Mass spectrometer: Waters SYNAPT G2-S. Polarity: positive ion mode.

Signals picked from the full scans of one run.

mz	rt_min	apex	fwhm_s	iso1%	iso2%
314.124	7.46	6.0e2	14	25	-
289.116	7.48	1.4e3	5	-	-
179.118	7.48	1.4e3	19	-	-
305.089	7.48	1.3e3	7	-	-
267.709	7.48	1.2e3	8	-	-
267.673	7.48	1.0e3	8	-	-
267.642	7.48	8.6e2	9	-	-
260.124	7.48	7.8e2	22	-	-
267.490	7.48	6.5e2	9	-	-
708.226	7.48	6.4e2	25	-	-
267.427	7.48	6.3e2	5	-	-
267.525	7.48	6.1e2	9	-	-
812.437	7.50	9.7e2	10	43	-
267.111	7.50	7.3e2	9	-	-
343.096	7.50	5.3e2	4	-	-
442.098	7.51	1.7e3	5	-	-
596.304	7.51	7.8e2	22	41	-
707.221	7.53	2.6e3	25	-	-
185.056	7.53	7.8e2	6	-	-
192.033	7.53	7.1e2	8	-	-
723.195	7.53	5.6e2	17	-	-
256.093	7.53	4.7e2	10	-	-
327.155	7.56	1.7e3	22	26	-
343.124	7.56	1.3e3	14	23	-
336.108	7.56	1.3e3	13	-	-
160.076	7.56	1.1e3	7	-	-
360.152	7.56	9.7e2	11	-	-
168.030	7.56	9.1e2	5	-	-
177.102	7.56	7.3e2	12	-	-
340.161	7.56	7.2e2	10	-	-
810.427	7.56	7.0e2	6	-	-
685.239	7.56	6.5e2	9	-	-
368.153	7.56	6.2e2	16	-	-
268.164	7.56	5.3e2	13	-	-
240.135	7.56	5.2e2	10	-	-
276.118	7.58	2.1e3	7	-	-
304.151	7.58	1.4e3	11	-	-
208.028	7.58	1.1e3	6	-	-
174.076	7.58	9.0e2	6	-	-
212.092	7.58	8.4e2	12	-	-
